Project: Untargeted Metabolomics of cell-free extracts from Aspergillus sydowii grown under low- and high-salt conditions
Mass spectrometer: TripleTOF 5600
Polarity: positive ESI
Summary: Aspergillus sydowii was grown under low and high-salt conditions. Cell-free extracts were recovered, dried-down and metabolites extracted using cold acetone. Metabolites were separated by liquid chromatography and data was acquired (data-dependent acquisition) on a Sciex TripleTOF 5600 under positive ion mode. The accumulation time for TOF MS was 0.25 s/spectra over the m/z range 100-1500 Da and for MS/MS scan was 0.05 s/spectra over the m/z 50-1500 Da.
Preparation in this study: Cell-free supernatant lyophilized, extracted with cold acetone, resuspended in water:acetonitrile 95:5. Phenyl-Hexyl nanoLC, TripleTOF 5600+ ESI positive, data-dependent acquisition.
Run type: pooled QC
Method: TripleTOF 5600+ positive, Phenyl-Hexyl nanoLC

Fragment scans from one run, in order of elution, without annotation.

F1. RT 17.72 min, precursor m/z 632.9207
355.2604:100 447.2335:65 356.2648:48 448.2426:18 373.2727:16 357.2609:13 374.2723:12 372.1625:8 429.2513:6 393.2140:4 369.1969:4 356.3368:4 429.2425:3 225.1586:3 337.2446:3 429.2271:3 227.1492:2 175.1068:2 356.2988:2

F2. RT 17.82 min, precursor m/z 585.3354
585.3347:100 216.1214:48 371.2160:31 324.2155:4 123.1157:4 202.1073:3 538.3424:2 159.0650:2 538.3152:2 397.2313:2 242.1391:2 176.0928:2 298.2099:1 331.1854:1 298.1956:1 217.1318:1

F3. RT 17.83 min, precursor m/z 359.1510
91.0556:100 271.2655:93 304.2845:79 323.0257:49 323.2736:46 286.2795:46 274.2383:44 229.2157:39 341.1837:38 313.1643:36 272.2480:35 302.2767:34 190.1431:32 204.1621:30 274.2509:29 176.1230:26 228.2422:25 260.2175:23 232.1929:22 172.1727:21 200.2046:20 197.0874:20

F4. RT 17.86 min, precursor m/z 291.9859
188.9847:100 234.0176:78 274.1880:52 188.0143:42 158.9725:31 160.9870:21 274.1563:12 190.0295:12 192.0028:10 145.9641:10 189.9932:10 204.0052:10 175.9784:9 116.9645:8 202.1073:8 143.9919:8 218.1684:8 218.9883:7 131.0848:7 218.1178:7 207.0005:6 114.9509:6

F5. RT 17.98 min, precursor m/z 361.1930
271.2762:100 273.1274:97 325.2141:69 315.1872:59 343.1375:53 343.2917:47 343.1960:42 325.1522:39 227.9529:38 124.1219:36 343.2430:33 271.9388:30 343.2332:29 343.2137:27 325.2484:26 308.1733:25 307.2577:25 303.2128:25 271.0984:24 258.2322:23 249.1697:23 133.0988:22

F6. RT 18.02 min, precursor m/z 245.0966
245.0973:100 135.1190:6 153.1306:6 157.0307:5 204.0129:5 181.1577:3 158.9701:3 227.1579:3 227.0579:3 199.1758:2 227.1670:2 187.0284:2 157.1182:2 227.1111:2 163.0555:2 158.0090:1 145.9699:1 139.1465:1 227.0904:1 227.1217:1 118.0814:1 181.0941:1

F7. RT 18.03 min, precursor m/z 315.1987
315.1942:100 269.1904:33 279.2321:22 297.2289:18 297.1720:16 147.0813:10 269.1203:10 227.1443:9 279.1898:7 251.1806:6 297.0779:6 154.9936:6 199.1450:5 209.1548:4 213.1331:4 181.0502:4 261.2231:4 167.1215:4 255.1368:3 223.0556:3 297.1353:3 199.1630:3

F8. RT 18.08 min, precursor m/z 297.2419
281.0505:100 279.2337:14 265.0174:5 239.1573:4 261.1790:3 233.1594:3 279.1786:2 261.1972:2 261.2188:2 219.2066:2 133.0636:2

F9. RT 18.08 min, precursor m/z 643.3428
643.3369:100 216.1219:46 429.2240:26 123.1162:6 382.2212:5 260.1102:5 298.2024:4 429.2530:4 455.2648:3 474.2238:2 255.1637:2 389.2098:2 596.3402:1 176.0962:1 159.0623:1

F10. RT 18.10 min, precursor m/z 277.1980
217.1402:100 219.1566:58 117.0713:44 259.1665:19 188.9818:16 161.1040:11 157.0983:11 99.0596:9 163.1267:9 231.0534:9 175.1504:8 236.0685:7 159.1165:7 183.0611:6 181.1160:6 75.0248:6 259.2079:6 149.1313:6 109.1050:5 135.0855:5 221.1228:5 121.1061:5

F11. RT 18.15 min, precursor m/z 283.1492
283.1476:100 199.0515:61 201.0681:16 119.0494:7 265.1784:6 265.2593:4 237.1629:4 255.1497:3 265.2212:3 167.0768:3 241.8848:3 156.0487:3 247.1713:3 209.1164:3 265.1380:3 114.9626:3 265.1994:3 191.1759:2 219.1638:2 219.1760:2 266.9991:2 265.1095:2

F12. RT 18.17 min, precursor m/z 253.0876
105.0336:100 235.1351:83 235.1568:38 207.1731:23 197.1104:19 235.2059:19 235.1730:18 197.1229:16 179.1423:14 217.1577:14 179.1131:12 217.1485:12 217.1915:11 161.1308:11 235.1927:10 141.0540:8 189.1621:8 135.1157:7 207.0655:7 197.0747:7 197.0331:7 183.1279:6

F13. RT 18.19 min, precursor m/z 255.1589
255.1577:100 199.0919:77 181.0838:40 199.1062:15 57.0754:10 237.1582:9 143.0321:8 153.0940:7 125.0247:6 195.1365:6 237.1089:5 199.1467:5 125.0320:4 237.1773:3 227.0997:2

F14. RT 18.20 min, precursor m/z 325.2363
307.2303:100 289.2178:86 279.1337:56 243.1747:36 261.2276:17 217.1431:15 289.1868:13 261.1883:13 239.1925:12 175.1082:10 165.0839:7 219.1429:6 307.1615:5 213.1729:4 163.1149:3

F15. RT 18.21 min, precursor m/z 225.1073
123.0031:100 209.0295:92 179.0673:81 147.0792:74 151.0323:59 183.9643:45 207.1719:42 197.0797:40 183.0950:37 189.1652:36 207.1379:34 147.0407:25 207.0904:25 139.9701:19 138.9643:17 155.0658:15 181.1013:14 179.1459:14 150.9993:14 207.1945:13 181.0643:12 123.1213:12

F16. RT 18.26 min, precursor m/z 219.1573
217.1404:100 141.0003:76 203.1418:26 173.0118:13 77.0393:13 149.0763:10 177.0827:7 177.9930:5 117.0711:5 201.1706:4 135.0596:4 145.1017:3

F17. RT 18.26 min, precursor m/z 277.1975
217.1396:100 219.0477:41 219.1578:34 117.0738:20 259.1696:12 188.9787:10 235.1647:8 203.1021:6 259.2087:5 213.1608:5 75.0284:5 185.1337:5 237.1648:4 161.0998:4 231.1545:4 221.1528:4 91.0531:4 241.1553:3 231.0537:3 141.0007:3 204.1124:3 173.0092:3

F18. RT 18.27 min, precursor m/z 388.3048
388.3024:100 105.0701:29 106.0731:20 270.2754:16 355.0792:4 370.2602:4 370.2355:3 121.0609:3 244.2592:3 145.0514:2 267.0008:2 122.0669:2 370.2521:2 147.0830:2 370.1761:2 355.0537:1 371.1213:1 69.0401:1 147.0623:1 310.2134:1 69.0313:1 231.1406:1

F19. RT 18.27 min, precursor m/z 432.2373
105.0701:100 387.1735:94 414.3061:84 339.2671:40 267.1247:37 414.2770:34 121.0632:24 432.2393:19 414.0826:15 387.2036:15 265.1150:12 147.0673:10 93.0749:9 414.0568:8 69.0357:6 121.0706:4 320.2124:3 225.1928:3

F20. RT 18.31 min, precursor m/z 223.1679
207.0315:100 223.1688:55 149.0201:20 177.0512:20 205.1585:15 139.0386:12 163.1454:7 187.1472:6 121.0242:5 167.1095:5 177.1678:4 181.0898:3 149.0921:3 205.1898:3 93.0740:3 135.0460:2 191.0073:2 107.0899:2 131.0027:2 153.0871:2 95.0849:2

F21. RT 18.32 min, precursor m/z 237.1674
219.1532:100 217.1406:64 220.0502:9 219.2125:4 219.0842:3 195.1008:3 91.0551:3 179.0942:3 159.1153:2

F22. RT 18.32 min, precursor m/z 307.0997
217.1368:100 219.1535:67 219.0466:55 265.1945:32 247.1854:24 245.1697:17 289.2150:5 289.1751:5 91.0554:4 202.1050:3 251.1308:3 141.0006:3 233.1151:3 119.0837:3 163.1074:3 135.0635:3 307.1040:3 149.0810:2 145.0960:2 89.0592:2

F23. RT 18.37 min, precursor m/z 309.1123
161.0946:100 203.1067:49 149.0582:37 291.1963:33 161.0580:32 273.1841:32 221.1164:25 245.1877:15 221.1532:14 105.0324:13 249.1765:7 219.1388:6 255.1689:5 175.1117:5 223.1308:5 263.2034:5 217.1523:5 233.1424:5 251.1466:4 267.1961:4 159.1190:4 179.1076:4

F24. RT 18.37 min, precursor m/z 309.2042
161.0939:100 309.2024:93 203.1041:59 149.0574:41 291.1949:37 161.0588:33 273.1883:33 221.1508:25 221.1097:24 105.0317:23 171.1120:10 227.1823:8 291.1569:7 179.1099:7 245.1904:6 219.1319:6 231.1728:5 165.0939:5 195.1125:5 133.0978:4 255.1691:4 93.0725:4

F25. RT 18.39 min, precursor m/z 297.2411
281.0511:100 279.2325:20 265.0122:7 133.0639:6 261.1428:6 221.1183:5 165.0533:4 243.2127:3 261.2206:3 248.9870:3 183.0608:2 279.1578:2 133.1039:2

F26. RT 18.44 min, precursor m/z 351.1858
287.2000:100 333.2064:58 167.1030:32 305.2071:30 334.2153:29 315.1919:24 269.1868:15 217.1616:14 305.0646:13 310.1105:13 288.2100:12 152.1194:9 259.2058:9 289.2097:9 221.0844:8 149.0970:7 305.1783:6 305.1205:6 191.1019:6 201.1586:6 181.1257:6 291.2112:5

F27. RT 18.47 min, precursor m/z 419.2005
149.0215:100 419.1942:53 365.1907:43 352.1786:42 113.0570:36 245.1429:26 71.0883:19 57.0782:13 133.0641:6

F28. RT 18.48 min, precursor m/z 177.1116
89.0621:100 149.0240:55 61.0315:28

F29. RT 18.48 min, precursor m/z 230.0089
188.9836:100 160.9514:57 142.9412:25 146.9718:23 142.9990:12 206.9957:11 141.9597:10 144.9882:9 195.1332:9 184.1121:7 118.9439:6 186.1102:6 212.1708:6 189.0260:5 185.0980:5 183.9697:5 142.1327:5 188.8744:4 183.9955:4 183.0546:4 95.0851:4 144.9958:2

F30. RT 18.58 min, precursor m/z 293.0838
275.1998:100 293.0803:11 257.1880:7 151.1109:6 221.1530:5 247.2041:5 203.1423:4 239.1832:4 147.1177:3 185.1280:3 173.1320:3 149.0928:3 229.1903:2 171.1082:2 219.1764:2 163.1161:2 191.1434:2 156.9939:2

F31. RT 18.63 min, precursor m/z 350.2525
141.0907:100 333.2202:75 333.2466:45 316.3202:39 199.1285:29 332.1687:15 315.2226:15 287.2154:14 307.0085:12 332.2176:12 332.2497:12 304.0458:11 113.0606:11 315.1864:11 293.9910:9 175.1293:7 291.0750:6 286.1902:6 281.0462:6 263.0378:6 257.1736:6 193.0828:5

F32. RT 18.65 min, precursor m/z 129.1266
129.1295:100 111.1184:44 69.0729:18 57.0737:7 73.0667:7 85.1043:6 100.9571:4 96.9626:4 83.0873:3 71.0866:2

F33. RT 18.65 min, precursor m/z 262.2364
221.1577:100 217.1683:83 219.1431:73 233.1898:65 158.9693:62 262.2376:57 158.0425:36 216.1333:31 204.0006:30 219.1305:21 188.9672:15 244.1871:11

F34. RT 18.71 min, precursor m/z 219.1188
191.0871:100 217.1407:100 219.1192:81 203.1430:19 175.0916:8 135.0613:8 91.0544:4 173.0077:4 175.0547:4 173.0506:4 161.1292:4 117.0696:3 137.0055:3 140.9987:3

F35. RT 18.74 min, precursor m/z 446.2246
342.0192:100 341.0122:28 430.0669:15 147.0614:14 430.0863:13 119.0862:11 430.1075:10 429.1855:10 148.0688:8 340.2578:6 60.0579:6 73.0486:5 325.9965:5 325.9726:5 360.0418:5 208.0277:4 133.0680:4 74.0535:3 135.0771:3 428.1775:2 428.2914:2 207.0353:2

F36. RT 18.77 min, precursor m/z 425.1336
425.1320:100 409.1592:4 407.1398:3 407.2216:3 367.1704:2 133.0615:2 407.3007:2 169.9642:2 379.1411:2 169.1054:1

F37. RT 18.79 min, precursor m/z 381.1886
195.1375:100 381.1830:60 145.0466:29 137.0950:22 177.1335:19 151.1529:19 255.1573:17 237.1395:15 193.1512:12 149.1246:10 335.2052:10 317.2155:8 139.0806:8 293.1391:7 289.1118:7 219.1380:7 237.1534:7 181.0872:6 307.2165:6 261.1386:5

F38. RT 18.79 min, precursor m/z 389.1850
105.0699:100 106.0750:42 389.1905:27 281.0508:22 107.0782:20 356.0538:15 353.2620:10 301.1218:9 149.0433:8 371.1703:8 371.2549:8 244.1292:7 223.0669:6 348.1101:6 371.2994:5 122.0657:4 121.0606:4 353.2435:3 207.0279:3 325.2396:3 79.0544:3 122.0730:3

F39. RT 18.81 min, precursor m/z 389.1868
105.0697:100 106.0728:69 371.2545:18 107.0756:18 371.1904:13 223.0604:11 121.0655:10 371.2906:8 356.0728:6 356.0911:6 353.2379:6 297.1697:6 119.0484:6 281.0294:6 244.1263:5 371.1523:5 122.0644:5 335.2212:5 301.1484:4 77.0439:4 91.0551:3 129.0589:3

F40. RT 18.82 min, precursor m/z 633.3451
633.3455:100 419.2290:24 216.1223:21 597.3778:6 383.2455:5 136.0530:3 570.3318:3 597.3480:3 356.2311:3 539.3397:3 218.1301:2 416.2251:2 202.1072:2 567.3595:2 123.1143:1 570.3683:1 539.3212:1 501.2901:1 159.0679:1 298.2042:1 501.3255:1 383.2245:1

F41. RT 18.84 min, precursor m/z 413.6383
121.0649:100 233.9993:62 259.9973:54 247.0047:40 193.0899:38 336.0392:31 199.9759:29 409.1624:27 320.0518:27 387.1882:27 290.0246:26 337.0408:25 105.0686:21 235.0140:21 322.0779:18 320.0404:18 274.0313:17 259.9746:16 260.0156:16 134.0707:16 221.0494:15 121.0766:15

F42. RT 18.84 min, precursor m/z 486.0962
247.0087:100 233.9987:92 260.0134:91 169.9666:72 245.9857:52 189.9555:34 199.9683:34 410.0732:33 264.0007:32 173.9577:31 290.0235:28 262.0301:27 320.0264:23 440.0958:22 215.9776:22 220.9845:19 105.0710:19 320.0446:19 143.9544:18 366.0519:18 245.9718:17 248.0134:13

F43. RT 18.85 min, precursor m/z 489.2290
105.0695:100 443.0941:27 249.1087:24 441.0862:18 119.0474:10 229.0896:9 489.2242:8 111.0450:7 273.1306:6 248.9803:6 194.9938:6 369.1767:5 263.0226:5 323.0391:4 81.0349:4 339.1187:3 413.0680:3 383.1417:3 163.0725:3 323.0687:3 293.1135:2 142.9680:2

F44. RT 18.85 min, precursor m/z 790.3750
387.1748:100 105.0707:50 267.1231:33 121.0636:19 147.0640:10 369.1653:6 281.1052:6 404.2028:3 743.3163:2 129.0603:2

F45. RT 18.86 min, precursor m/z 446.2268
342.0159:100 341.0142:32 430.0983:24 60.0582:22 325.9771:12 430.0795:9 147.0683:8 208.0322:7 207.0350:5 360.0287:5 148.0584:4 73.0471:4 339.9353:3 119.0815:2 429.2029:2 119.0900:2 388.2019:2

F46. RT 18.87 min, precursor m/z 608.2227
175.0210:100 235.0552:89 295.0830:48 443.1096:41 441.1121:34 121.0608:33 323.0323:28 441.0787:27 349.0438:24 272.2957:21 324.0296:18 444.0754:16 444.1854:16 219.0082:15 207.0293:15 129.0532:13 267.1069:13 263.0098:12 105.0690:11 122.0646:11 172.9738:10 369.1697:10

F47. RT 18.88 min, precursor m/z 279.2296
149.0227:100 279.2301:28 205.0860:14 219.1491:5 221.1592:3 261.2181:3 201.0452:3

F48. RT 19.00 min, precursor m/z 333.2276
113.0595:100 315.1924:50 287.1967:42 145.1188:42 269.1870:39 241.1961:22 251.1792:19 87.0809:18 305.2113:17 203.1669:15 275.0893:12 273.1474:12 297.1901:11 315.1403:10 245.0751:10 315.2263:10 55.0208:10 289.1848:9 59.0522:9 275.1635:9 209.1498:8 192.1800:8

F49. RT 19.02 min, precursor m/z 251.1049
233.1359:100 223.1109:16 105.0341:15 75.0286:7 251.1070:7 139.0395:7 149.0249:4 129.0720:4 215.1236:3 177.0554:2 181.0676:2

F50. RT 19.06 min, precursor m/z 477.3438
376.2609:100 102.1273:22 431.1852:21 60.0466:19 102.0891:15 431.1667:8 477.3509:5 441.2837:5 311.0899:4 431.1401:4 239.1569:4 222.1659:4 145.0388:3 441.7906:3 431.2100:2 431.2411:2 301.1254:2

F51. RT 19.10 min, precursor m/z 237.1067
219.1543:100 217.1405:100 208.1082:26 117.0670:5 91.0547:4 57.0719:3 149.0765:3

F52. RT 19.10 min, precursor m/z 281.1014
281.1024:100 55.0203:8 83.0507:6 235.1349:5 125.0548:3 207.1753:3 265.0195:3 263.2299:2 137.1237:2 133.0956:1 137.0562:1 138.1344:1 149.0257:1

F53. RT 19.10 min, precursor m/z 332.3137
332.3141:100 279.2313:100 297.2401:10 261.2257:5 315.2484:4 284.2945:4 122.0824:4 149.1313:4 243.2168:4 163.1491:3 261.2117:3 147.1131:3 167.1443:3 165.1261:2 173.1331:2 169.1213:2 296.2415:2 209.1486:2

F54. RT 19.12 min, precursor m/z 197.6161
177.1036:100 168.0964:27 159.0906:17 186.1088:10 169.0528:8 161.1342:5 117.0433:5 187.0580:4 181.0495:4 126.0500:4 169.0607:3

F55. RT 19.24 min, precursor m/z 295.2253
277.2187:100 295.2230:100 267.2012:21 193.1222:11 259.2074:8 239.1219:7 241.1924:7 249.1952:6 231.2092:5 193.1506:4 221.1288:4 225.1135:4 151.1150:4 179.1031:4 171.0991:4 221.1456:4 177.1242:4 219.1552:3 139.1111:3 153.0619:3 165.1235:3 175.1087:3

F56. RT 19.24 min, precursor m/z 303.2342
257.2238:100 285.2238:25 267.2063:18 149.1311:10 257.1336:9 285.1889:9 255.2165:8 197.1534:6 247.1581:5 243.1334:5 291.2654:5 285.0459:5 257.1870:5 259.1079:4 147.1123:4 137.1250:4 123.1198:4 85.0647:4 161.1307:3 149.0902:3 257.1461:3 243.2071:3

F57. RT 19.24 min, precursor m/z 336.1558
336.1557:100 136.0515:43 242.1393:15 202.1648:9 124.1115:6 318.2173:6 248.1790:4 201.1613:3 272.2088:3 123.1182:3 180.1010:2 218.1317:2 300.2084:2 216.0628:1 319.1947:1 162.0679:1 187.1412:1

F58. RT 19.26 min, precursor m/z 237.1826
219.1554:100 217.1407:82 191.0846:11 209.0997:7 195.0975:7 219.1181:4 191.1252:4 135.0676:3 219.0740:3 91.0549:2

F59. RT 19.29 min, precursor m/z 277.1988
217.1393:100 219.1567:58 117.0724:31 75.0282:8 149.1275:6 235.1766:5 188.9859:5 221.1095:5 157.1021:5 149.0781:5 160.9592:4 91.0570:4 259.1964:4 163.1152:4 171.1167:3 259.1737:3 135.1190:3 173.0097:3 171.1020:3 133.0990:2 231.1727:2 95.0842:2

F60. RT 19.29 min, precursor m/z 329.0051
98.9858:100 174.9965:78 252.9973:73 176.9893:49 311.2077:39 250.9954:31 293.2145:30 276.2068:26 311.2456:25 237.2225:19 229.2173:11 311.2265:9 283.1826:9 175.0171:7 294.2030:6 199.1701:5 191.0786:5

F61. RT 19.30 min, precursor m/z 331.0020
313.1855:100 176.9883:81 98.9840:77 295.2235:39 252.9942:36 278.2193:33 255.0005:30 174.9898:28 185.1225:18 277.2115:18 253.0064:17 296.2635:16 240.1267:14 201.1902:14 313.2263:14 285.1873:13 296.2307:11 295.1763:11 147.1208:11 273.1391:11 312.6971:9 295.2359:9

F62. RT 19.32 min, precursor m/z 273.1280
273.1269:100 255.2120:12 149.1300:7 163.1472:5 177.1676:4 215.1800:4 185.1937:4 217.1993:3 256.2088:3 133.1100:2 123.1154:2 135.1155:1 191.1739:1 177.1588:1 109.1037:1 255.1159:1

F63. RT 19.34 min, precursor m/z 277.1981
217.1389:100 219.1549:68 117.0722:25 93.0359:14 91.0549:13 159.1083:12 173.0068:10 149.0719:10 149.0199:9 75.0258:9 249.2137:8 185.0785:7 135.1154:7 259.2108:6 177.1209:5 175.1437:5 135.0583:5 259.1393:4 143.0062:2 259.2013:2
